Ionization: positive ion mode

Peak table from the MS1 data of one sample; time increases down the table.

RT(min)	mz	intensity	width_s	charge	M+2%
13.45	137.964	1.2e1	3	-	-
13.46	199.177	4.9e1	3	-	-
13.46	141.983	3.1e1	4	-	-
13.46	284.921	1.5e1	5	-	-
13.47	111.121	5.3e1	5	-	-
13.47	443.337	2.7e1	4	-	-
13.48	186.983	3.0e1	5	-	-
13.48	591.086	9.1e0	6	-	-
13.49	158.966	2.2e1	8	-	-
13.49	491.180	2.0e1	3	-	-
13.49	457.224	1.1e1	4	-	-
13.50	128.959	1.5e1	5	-	-
13.50	138.986	1.5e1	5	-	-
13.50	165.991	2.0e1	5	-	-
13.51	141.963	4.8e1	6	-	-
13.51	241.887	2.6e1	3	-	-
13.51	100.014	2.5e1	23	-	-
13.52	243.891	3.4e1	11	-	-
13.52	117.967	1.4e1	3	-	-
13.53	143.965	5.0e1	5	-	-
13.53	140.997	4.3e1	10	-	-
13.53	493.178	1.1e1	4	-	-
13.54	182.972	4.1e1	9	-	-
13.54	101.071	1.6e1	4	-	-
13.54	102.094	1.1e1	7	-	-
13.55	482.413	1.1e1	5	-	-
13.56	336.331	1.4e1	5	-	-
13.56	526.435	1.1e1	2	-	-
13.56	140.955	1.0e1	4	-	-
13.56	114.080	1.0e1	2	-	-
13.56	184.989	5.3e1	26	-	-
13.57	684.132	9.1e0	3	-	-
13.59	113.969	1.9e1	4	-	-
13.59	777.834	9.1e0	4	-	-
13.60	536.195	5.9e1	15	-	-
13.60	579.202	3.3e1	3	-	-
13.60	101.509	1.1e1	7	-	-
13.61	542.196	4.1e1	10	-	-
13.61	537.696	1.8e1	4	-	-
13.61	449.268	3.2e1	4	-	-
13.61	685.122	2.4e1	6	-	-
13.61	303.983	1.2e1	2	-	-
13.61	1048.918	9.1e0	3	-	-
13.62	313.269	6.2e1	11	-	-
13.62	780.333	4.2e1	7	-	-
13.62	512.741	3.2e1	4	-	-
13.62	1121.381	3.0e1	5	-	-
13.62	779.319	2.8e1	7	-	-
13.62	491.284	2.1e1	5	-	-
13.62	1123.404	1.9e1	7	-	-
13.63	1503.726	5.4e1	6	-	-
13.63	291.617	5.0e1	5	-	-
13.63	713.209	3.9e1	4	-	-
13.63	917.516	3.0e1	6	1	-
13.63	779.834	2.3e1	4	-	-
13.63	641.122	2.1e1	5	-	-
13.63	710.231	9.1e0	5	-	-
13.63	807.776	9.1e0	5	-	-
13.64	304.981	6.1e1	12	-	-
13.64	510.239	5.0e1	7	-	-
13.64	1025.458	2.6e1	4	-	-
13.64	782.343	2.0e1	4	-	-
13.64	1501.733	1.5e1	5	1	-
13.64	1507.740	1.4e1	4	-	-
13.65	300.988	4.8e1	9	-	-
13.65	101.073	2.0e1	19	-	-
13.65	503.233	1.2e1	5	-	-
13.65	777.315	1.0e1	6	-	-
13.66	1503.753	4.9e1	4	1	-
13.66	639.134	3.6e1	12	-	-
13.66	539.701	2.8e1	5	-	-
13.67	538.198	5.9e1	12	-	-
13.67	948.548	4.0e1	6	-	-
13.67	917.529	3.5e1	4	-	-
13.67	781.334	3.3e1	5	-	-
13.67	269.098	2.3e1	8	-	-
13.67	752.369	2.0e1	5	1	-
13.67	270.603	4.0e1	10	-	-
13.67	223.992	2.3e1	5	-	-
13.67	778.840	1.9e1	4	-	-
13.67	101.511	1.1e1	7	-	-
13.69	1122.390	1.5e1	4	-	-
13.69	102.131	1.0e1	3	-	-
13.69	536.685	1.0e1	6	-	-
13.71	117.965	1.2e1	8	-	-
13.72	182.971	4.2e1	5	-	-
13.72	291.119	2.3e1	4	-	-
13.72	636.118	1.2e1	5	-	-
13.72	110.022	2.4e1	11	-	-
13.73	100.011	2.0e1	5	-	-
13.73	137.967	1.3e1	9	-	-
13.73	111.120	9.1e0	4	-	-
13.76	143.965	5.3e1	4	-	-
13.76	186.985	2.4e1	4	-	-
13.76	101.011	1.5e1	9	-	-
13.77	641.119	1.6e1	7	-	-
13.77	399.314	9.7e0	10	-	-
13.78	143.961	5.5e1	4	-	-
13.78	141.993	2.4e1	5	-	-
13.78	141.961	3.2e1	3	-	-
13.78	512.426	3.1e1	4	-	-
13.79	540.201	3.7e1	3	-	-
13.79	417.245	3.2e1	5	1	-
13.81	525.387	1.4e1	6	-	-
13.81	338.277	1.3e1	4	-	-
13.81	140.959	1.1e1	4	-	-
13.82	158.965	1.7e1	7	-	-
13.83	182.969	3.9e1	8	-	-
13.83	241.887	3.1e1	6	-	-
13.83	113.967	2.4e1	21	-	-
13.84	429.323	2.8e1	3	-	-
13.84	142.993	2.3e1	7	-	-
13.84	101.509	1.3e1	3	-	-
13.85	417.252	2.8e1	4	-	-
13.86	165.995	2.1e1	9	-	-
13.86	438.383	1.6e1	5	-	-
13.86	156.996	1.0e1	4	-	-
13.88	350.336	9.1e0	3	-	-
13.89	112.520	3.6e1	15	-	-
13.89	491.179	1.3e1	6	-	-
13.90	243.893	4.5e1	10	-	-
13.90	466.264	1.7e1	6	-	-
13.90	100.960	1.1e1	5	-	-
13.91	337.283	3.3e1	8	-	-
13.92	154.974	1.4e1	4	-	-
13.93	186.984	3.0e1	7	-	-
13.93	117.968	1.2e1	4	-	-
13.94	143.962	5.9e1	6	-	-
13.95	158.971	1.7e1	7	-	-
13.95	746.574	1.2e1	3	-	-
13.96	241.896	2.1e1	4	-	-
13.97	145.959	2.9e1	5	-	-
13.97	658.507	1.1e1	3	-	-
13.98	223.998	3.0e1	5	-	-
13.98	101.508	1.4e1	5	-	-
13.98	101.013	1.3e1	11	-	-
13.98	435.261	1.0e1	4	-	-
13.98	114.015	9.6e0	18	-	-
13.98	422.390	9.1e0	7	-	-
13.99	144.984	1.3e1	5	-	-
14.00	186.981	2.7e1	4	-	-
14.01	223.994	2.7e1	8	-	-
14.01	142.992	1.9e1	8	-	-
14.01	571.463	1.0e1	3	-	-
14.02	526.438	1.0e1	5	-	-
14.03	284.915	1.9e1	4	-	-
14.03	465.264	1.4e1	4	-	-
14.05	570.463	1.3e1	4	-	-
14.05	485.124	3.4e1	6	-	-
14.06	445.126	6.0e1	4	-	-
14.06	297.094	2.8e1	4	-	-
14.06	115.968	2.8e1	24	-	-
14.06	371.113	2.4e1	5	-	-
14.06	311.261	2.1e1	6	-	-
14.06	526.451	1.7e1	5	-	-
14.06	509.196	1.5e1	3	-	-
14.07	243.890	5.1e1	6	-	-
14.08	443.341	1.1e1	8	-	-
14.09	182.969	4.4e1	11	-	-
14.09	137.968	1.3e1	9	-	-
14.10	186.983	3.1e1	3	-	-
14.10	417.254	1.4e1	4	-	-
14.11	112.519	3.2e1	25	-	-
14.11	101.072	2.3e1	14	-	-
14.11	145.956	2.3e1	8	-	-
14.11	614.488	1.0e1	4	-	-
14.12	141.988	3.2e1	11	-	-
14.12	286.920	1.0e1	5	-	-
14.12	435.253	9.9e0	4	-	-
14.12	703.541	9.1e0	4	-	-
14.15	337.153	6.2e1	5	-	-
14.15	702.543	2.4e1	3	-	-
14.16	114.075	1.0e1	4	-	-
14.18	144.990	1.7e1	9	-	-
14.19	154.969	1.2e1	4	-	-
14.21	531.410	4.4e1	6	-	-
14.21	145.961	3.2e1	16	-	-
14.21	110.021	2.4e1	25	-	-
14.22	113.015	2.9e1	4	-	-
14.22	223.992	2.9e1	16	-	-
14.22	733.462	2.1e1	5	-	-
14.24	101.510	1.6e1	16	-	-
14.24	101.969	1.1e1	5	-	-
14.25	186.985	4.1e1	14	-	-
14.25	182.972	4.0e1	3	-	-
14.26	570.470	1.7e1	9	-	-
14.26	101.011	1.6e1	9	-	-
14.27	245.888	2.4e1	7	-	-
14.27	244.893	1.4e1	9	-	-
14.27	125.970	1.1e1	3	-	-
14.28	141.987	3.8e1	5	-	-
14.28	114.077	1.1e1	5	-	-
14.29	140.998	4.4e1	21	-	-
14.30	337.284	2.7e1	6	-	-
14.30	165.990	1.6e1	5	-	-
14.31	115.968	2.6e1	19	-	-
14.31	102.127	1.2e1	4	-	-
14.32	141.961	3.9e1	4	-	-
14.33	284.914	2.7e1	5	-	-
14.33	144.986	1.7e1	4	-	-
14.33	454.450	1.2e1	5	-	-
14.34	566.564	1.4e1	5	-	-
14.35	100.961	1.3e1	6	-	-
14.37	578.562	1.1e1	9	-	-
14.38	142.997	1.7e1	4	-	-
14.38	492.469	1.1e1	6	-	-
14.38	101.512	1.7e1	10	-	-
14.39	284.920	1.9e1	3	-	-
14.39	452.420	1.2e1	7	-	-
14.40	117.962	1.5e1	12	-	-
14.40	377.326	1.2e1	5	-	-
14.41	574.540	9.1e0	3	-	-
14.41	616.600	9.1e0	5	-	-
14.42	113.017	3.3e1	53	-	-
14.42	114.018	1.4e1	6	-	-
14.42	610.632	9.1e0	8	-	-
14.44	338.353	1.0e1	3	-	-
14.45	223.993	3.4e1	10	-	-
14.45	101.503	1.7e1	4	-	-
14.45	592.576	1.2e1	4	-	-
14.46	182.968	4.4e1	10	-	-
14.46	245.884	3.1e1	10	-	-
14.46	495.500	1.0e1	3	-	-
14.46	114.079	1.0e1	3	-	-
14.47	243.892	5.6e1	2	-	-
14.49	101.071	2.2e1	3	-	-
14.49	165.994	1.4e1	5	-	-
14.49	478.441	1.1e1	12	-	-
14.50	468.470	1.1e1	4	-	-
14.51	137.969	1.3e1	2	-	-
14.51	117.965	1.3e1	7	-	-
14.52	243.888	5.4e1	4	-	-
14.52	624.650	9.1e0	6	-	-
14.53	101.074	2.4e1	8	-	-
14.53	115.970	2.2e1	4	-	-
14.53	594.588	1.1e1	4	-	-
14.54	138.977	1.3e1	6	-	-
14.56	468.462	1.1e1	5	-	-
14.57	337.278	1.1e1	5	-	-
14.57	101.966	1.1e1	6	-	-
14.58	165.993	1.7e1	6	-	-
14.59	102.131	1.1e1	5	-	-
14.60	145.959	2.8e1	16	-	-
14.63	142.993	2.4e1	9	-	-
14.63	562.554	1.2e1	6	-	-
14.63	113.967	1.1e1	3	-	-
14.64	566.571	1.3e1	4	-	-
14.65	596.606	1.2e1	6	-	-
14.65	286.905	1.1e1	4	-	-
14.65	540.559	1.0e1	6	-	-
14.65	654.343	6.1e1	4	-	-
14.65	468.445	2.6e1	6	-	-
14.65	101.070	2.2e1	5	-	-
14.65	552.556	1.9e1	6	-	-
14.65	137.968	1.2e1	6	-	-
14.65	780.275	1.0e1	5	-	-
14.65	584.468	1.0e1	3	-	-
14.66	367.636	2.4e1	5	-	-
14.66	636.310	2.2e1	5	-	-
14.67	606.616	1.5e1	4	-	-
14.67	244.903	1.4e1	4	-	-
14.67	114.074	1.3e1	6	-	-
14.67	568.591	1.3e1	7	-	-
14.67	368.128	1.3e1	3	-	-
14.68	580.603	1.4e1	4	-	-
14.68	498.501	1.0e1	4	-	-
14.69	354.344	1.2e1	3	-	-
14.69	634.649	1.0e1	4	-	-
14.70	564.555	1.3e1	4	-	-
14.70	523.451	9.1e0	5	-	-
14.71	508.490	1.9e1	5	-	-
14.71	536.523	9.8e0	6	-	-
14.71	117.968	9.1e0	6	-	-
14.71	111.521	5.6e1	7	-	-
14.71	635.640	9.1e0	4	-	-
14.72	590.585	1.4e1	5	-	-
14.72	642.598	1.2e1	5	-	-
14.72	650.656	1.1e1	4	-	-
14.73	241.892	3.1e1	4	-	-
14.74	223.999	3.4e1	6	-	-
14.74	115.967	2.7e1	14	-	-
14.75	468.462	1.8e1	6	-	-
14.75	548.519	1.7e1	6	-	-
14.75	258.916	9.1e0	6	-	-
14.76	284.920	2.8e1	5	-	-
14.76	613.222	2.2e1	5	-	-
14.76	604.587	1.6e1	6	-	-
14.76	606.596	1.4e1	5	-	-
14.76	620.631	1.3e1	4	-	-
14.76	141.986	4.2e1	5	-	-
14.76	574.547	1.4e1	4	-	-
14.76	114.019	1.4e1	3	-	-
14.76	464.425	1.2e1	4	-	-
14.77	141.959	2.3e1	4	-	-
14.77	271.604	1.1e1	3	-	-
14.78	578.563	1.8e1	8	-	-
14.78	512.508	1.1e1	3	-	-
14.79	101.075	2.3e1	4	-	-
14.79	520.503	1.8e1	6	-	-
14.79	113.969	1.5e1	8	-	-
14.80	541.191	4.6e1	8	-	-
14.80	182.972	3.9e1	4	-	-
14.80	634.626	2.2e1	4	-	-
14.80	554.575	1.6e1	4	-	-
14.80	579.590	9.2e0	3	-	-
14.81	648.657	1.5e1	5	-	-
14.81	632.618	1.3e1	11	-	-
14.82	594.606	1.3e1	3	-	-
14.82	524.526	2.2e1	8	-	-
14.82	142.994	1.7e1	7	-	-
14.82	540.535	1.4e1	4	-	-
14.82	614.549	1.4e1	4	-	-
14.82	154.972	9.7e0	9	-	-
14.83	182.967	5.2e1	4	-	-
14.83	578.211	2.6e1	4	-	-
14.83	534.517	2.3e1	7	-	-
14.84	483.280	4.2e1	13	-	-
14.84	290.616	2.9e1	12	-	-
14.84	165.991	1.8e1	3	-	-
14.84	620.608	1.5e1	4	-	-
14.84	538.197	1.0e1	4	-	-
14.85	541.199	5.6e1	7	-	-
14.85	284.915	3.2e1	7	-	-
14.85	522.521	2.4e1	3	-	-
14.86	507.491	1.3e1	5	-	-
14.86	988.525	1.0e1	7	-	-
14.87	965.536	2.8e1	11	-	-
14.87	687.124	1.6e1	4	-	-
14.87	538.536	1.5e1	6	-	-
14.87	512.521	1.2e1	5	-	-
14.87	271.102	4.9e1	8	-	-
14.87	245.887	3.8e1	9	-	-
14.87	110.021	2.1e1	6	-	-
14.88	141.988	4.9e1	6	-	-
14.88	578.196	2.9e1	7	-	-
14.88	648.644	1.6e1	3	1	-
14.89	639.131	3.5e1	4	-	-
14.89	466.440	1.7e1	5	-	-
14.89	530.481	1.2e1	6	-	-
14.90	113.019	4.8e1	14	-	-
14.90	580.597	2.5e1	10	-	-
14.90	664.689	1.3e1	6	-	-
14.90	514.330	1.1e1	8	-	-
14.90	521.489	1.1e1	4	-	-
14.91	483.284	4.5e1	4	-	-
14.91	540.213	4.2e1	4	-	-
14.91	223.995	3.3e1	7	-	-
14.91	620.622	2.4e1	4	-	-
14.91	467.286	2.3e1	2	-	-
14.91	608.614	2.2e1	5	-	-
14.91	606.609	2.2e1	6	-	-
14.91	641.116	2.1e1	6	-	-
14.91	987.526	1.9e1	7	-	-
14.91	588.557	1.4e1	7	-	-
14.92	556.481	1.1e1	3	-	-
14.93	506.259	3.9e1	3	-	-
14.93	510.504	2.4e1	5	-	-
14.93	270.600	2.1e1	4	-	-
14.93	114.017	1.5e1	9	-	-
14.93	537.527	1.3e1	4	-	-
14.93	539.536	1.3e1	12	-	-
14.93	492.467	1.3e1	6	-	-
14.93	561.525	1.3e1	5	-	-
14.93	508.487	2.2e1	5	-	-
14.93	636.673	2.2e1	3	-	-
14.93	270.606	2.2e1	10	-	-
14.93	338.352	1.7e1	4	-	-
14.93	484.272	1.2e1	4	-	-
14.94	644.618	1.8e1	6	-	-
14.94	687.119	1.7e1	4	-	-
14.94	563.553	1.7e1	7	-	-
14.95	354.338	1.7e1	5	-	-
14.95	1021.479	1.2e1	9	-	-
14.95	600.554	9.7e0	3	-	-
14.95	607.205	9.1e0	6	-	-
14.96	639.688	9.1e0	4	-	-
14.97	619.608	1.3e1	3	-	-
14.97	521.495	1.1e1	8	-	-
14.98	524.532	2.6e1	8	-	-
14.98	622.628	2.2e1	4	-	-
14.98	609.626	1.5e1	5	-	-
14.98	506.269	4.1e1	8	-	-
14.98	284.914	3.6e1	8	-	-
14.98	142.990	2.9e1	6	-	-
14.98	282.284	2.8e1	4	-	-
14.98	339.172	2.8e1	4	-	-
14.98	635.634	1.2e1	3	-	-
14.99	560.537	2.5e1	4	-	-
14.99	136.028	1.8e1	5	-	-
14.99	149.029	1.3e1	4	-	-
15.00	144.986	4.2e1	11	-	-
15.00	578.564	2.3e1	7	-	-
15.00	634.639	1.8e1	4	-	-
15.00	586.538	1.3e1	4	-	-
15.01	576.560	2.3e1	5	-	-
15.01	595.598	1.2e1	5	-	-
15.01	547.514	1.0e1	4	-	-
15.01	285.924	9.1e0	6	-	-
15.02	510.506	2.9e1	4	-	-
15.02	582.598	2.2e1	5	-	-
